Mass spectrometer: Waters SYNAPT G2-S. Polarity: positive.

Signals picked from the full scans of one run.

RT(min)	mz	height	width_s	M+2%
11.72	227.175	1.9e3	9	-
11.72	159.969	1.1e3	4	-
11.74	113.963	5.9e3	3	-
11.74	188.924	6.2e2	19	-
11.78	281.050	1.2e3	5	-
11.80	155.974	5.6e2	6	-
11.82	113.963	6.4e3	4	-
11.82	141.958	3.0e3	4	-
11.82	131.974	2.3e3	4	-
11.82	193.930	2.2e3	9	-
11.82	227.175	1.9e3	4	-
11.82	159.969	1.2e3	4	-
11.82	211.940	9.2e2	21	-
11.82	118.086	6.0e2	4	-
11.87	177.127	2.0e3	11	-
11.87	250.118	9.3e2	11	-
11.87	219.174	9.0e2	9	-
11.87	223.063	6.4e2	4	-
11.87	133.065	5.4e2	10	-
11.87	282.051	5.2e2	22	-
11.87	271.262	5.1e2	10	-
11.87	299.061	5.0e2	16	-
11.87	299.294	4.9e2	10	-
11.90	113.964	5.4e3	4	-
11.90	141.959	2.7e3	5	-
11.90	227.175	1.8e3	5	-
11.90	159.968	1.2e3	5	-
11.93	131.974	2.6e3	4	-
11.94	281.050	1.6e3	5	-
11.94	179.107	1.3e3	6	-
12.00	227.175	1.9e3	4	-
12.00	159.968	1.3e3	4	-
12.00	118.086	6.2e2	4	-
12.00	116.972	5.2e2	4	-
12.00	224.128	5.2e2	4	-
12.00	213.888	5.1e2	16	-
12.03	281.050	1.5e3	4	-
12.03	223.063	6.1e2	16	-
12.05	250.118	9.1e2	10	-
12.05	299.060	6.5e2	10	-
12.07	196.919	2.4e3	26	-
12.07	170.914	7.8e2	10	-
12.09	113.963	5.9e3	5	-
12.09	141.958	3.0e3	5	-
12.09	131.974	2.8e3	5	-
12.09	227.175	1.7e3	5	-
12.09	159.968	1.4e3	6	-
12.09	236.877	7.9e2	26	-
12.09	182.940	5.2e2	21	-
12.09	254.888	4.8e2	22	-
12.11	116.972	6.1e2	12	-
12.13	281.050	1.4e3	4	-
12.13	219.174	8.2e2	5	-
12.18	246.862	7.7e3	6	-
12.18	113.963	5.8e3	5	-
12.18	131.974	2.8e3	5	-
12.18	141.958	2.6e3	5	-
12.18	193.930	2.3e3	10	-
12.18	218.867	2.0e3	13	-
12.18	170.914	9.7e2	11	-
12.18	140.068	9.2e2	20	-
12.18	190.872	8.2e2	27	-
12.18	206.916	6.6e2	24	-
12.18	301.074	6.0e2	12	-
12.18	201.865	5.5e2	25	-
12.18	317.048	5.1e2	35	-
12.18	194.117	4.6e2	5	-
12.18	184.930	4.6e2	27	-
12.18	213.888	4.5e2	11	-
12.18	180.888	4.5e2	11	-
12.19	282.882	6.3e2	22	-
12.19	248.899	5.0e2	20	-
12.24	281.050	1.4e3	5	-
12.26	257.877	5.1e2	5	-
12.26	224.128	4.6e2	10	-
12.27	113.964	5.7e3	4	3
12.27	141.959	2.6e3	4	-
12.27	131.974	2.4e3	4	-
12.27	227.175	1.7e3	4	-
12.27	178.909	1.5e3	9	-
12.27	159.969	1.4e3	4	-
12.27	301.075	9.2e2	5	-
12.27	118.086	6.8e2	4	-
12.27	150.914	6.5e2	91	-
12.32	281.050	1.5e3	5	-
12.32	170.096	7.0e2	6	-
12.32	133.064	5.7e2	6	-
12.37	113.963	5.9e3	5	-
12.37	131.974	2.7e3	5	-
12.37	141.959	2.6e3	5	-
12.37	193.930	2.1e3	5	-
12.37	159.969	1.4e3	5	-
12.40	161.095	2.2e3	5	-
12.40	281.050	1.3e3	5	-
12.40	219.174	9.9e2	4	-
12.40	250.117	9.6e2	5	-
12.40	179.107	9.4e2	5	-
12.40	271.262	7.0e2	4	-
12.40	299.061	5.4e2	10	-
12.40	223.063	5.3e2	4	-
12.40	355.068	4.6e2	14	-
12.42	177.127	1.9e3	5	-
12.45	113.963	4.8e3	4	-
12.45	246.862	4.5e3	15	-
12.45	141.958	2.4e3	4	-
12.45	193.930	2.3e3	4	-
12.45	178.909	1.5e3	6	-
12.45	218.867	1.2e3	11	-
12.45	249.157	1.1e3	35	-
12.45	188.924	6.5e2	11	-
12.49	281.050	1.4e3	5	-
12.49	250.118	8.8e2	5	-
12.55	131.974	2.3e3	4	-
12.55	227.175	2.2e3	4	-
12.55	159.969	1.0e3	5	-
12.55	211.940	7.3e2	15	-
12.55	301.074	7.0e2	11	-
12.55	118.086	6.7e2	16	-
12.55	202.872	5.2e2	33	-
12.58	161.096	2.1e3	5	-
12.58	281.051	1.6e3	4	-
12.58	179.107	9.5e2	10	-
12.58	299.061	5.8e2	6	-
12.58	159.117	5.6e2	5	-
12.63	113.964	5.1e3	5	-
12.63	131.974	2.2e3	5	-
12.63	194.117	5.8e2	5	-
12.63	224.128	5.1e2	5	-
12.68	177.127	2.0e3	5	-
12.68	281.050	1.5e3	5	-
12.68	219.173	9.4e2	5	-
12.68	250.118	9.0e2	5	-
12.68	170.097	7.2e2	6	-
12.68	223.063	5.9e2	5	-
12.68	163.076	4.9e2	5	-
12.73	113.963	5.0e3	4	-
12.73	246.862	4.0e3	11	-
12.73	141.958	2.3e3	10	-
12.73	227.175	1.7e3	4	-
12.73	168.925	1.2e3	11	-
12.73	264.871	1.1e3	11	-
12.73	249.156	1.0e3	9	-
12.73	159.969	9.6e2	4	-
12.73	140.068	7.5e2	26	-
12.73	118.086	6.5e2	4	-
12.73	188.924	6.2e2	16	-
12.73	182.940	5.2e2	25	-
12.76	161.096	2.1e3	6	-
12.76	281.050	1.4e3	4	-
12.76	179.107	1.1e3	6	-
12.76	219.174	9.7e2	5	-
12.78	250.118	1.1e3	5	-
12.78	163.075	5.0e2	6	-
12.81	127.979	4.9e2	12	-
12.83	113.964	4.5e3	5	-
12.83	131.974	2.2e3	11	-
12.83	159.969	1.2e3	6	-
12.83	118.086	7.4e2	5	-
12.86	281.050	1.6e3	4	-
12.86	179.107	1.2e3	4	-
12.86	219.174	9.0e2	4	-
12.86	187.126	6.5e2	5	-
12.86	299.061	5.4e2	5	-
12.91	113.963	4.4e3	5	-
12.91	246.862	3.7e3	17	-
12.91	141.959	2.3e3	5	-
12.91	227.175	2.0e3	5	-
12.91	178.909	1.1e3	15	-
12.91	178.123	7.6e2	17	-
12.91	209.951	6.7e2	6	-
12.91	206.917	6.5e2	6	-
12.95	179.107	1.2e3	5	-
12.95	281.050	1.1e3	5	-
12.97	163.074	5.0e2	5	-
13.01	118.086	7.3e2	5	-
13.01	301.074	6.8e2	11	-
13.01	317.048	5.1e2	6	-
13.01	188.924	5.1e2	5	-
13.01	150.914	4.9e2	17	-
13.04	271.262	5.8e2	10	-
13.06	179.106	9.9e2	5	-
13.10	113.963	5.0e3	5	-
13.10	131.974	2.4e3	5	-
13.10	227.175	1.8e3	5	-
13.14	281.050	1.5e3	4	-
13.14	149.023	1.3e3	5	-
13.14	219.173	1.1e3	4	-
13.14	250.118	9.2e2	4	-
13.14	299.062	5.1e2	5	-
13.14	133.065	4.8e2	4	-
13.17	182.940	4.8e2	17	-
13.17	155.974	4.7e2	11	-
13.19	113.963	4.6e3	4	-
13.19	131.974	2.1e3	4	-
13.19	159.969	1.2e3	11	-
13.19	170.914	6.6e2	15	-
13.22	281.051	1.1e3	5	-
13.22	159.117	5.7e2	5	-
13.22	299.294	5.2e2	16	-
13.28	141.959	2.2e3	7	-
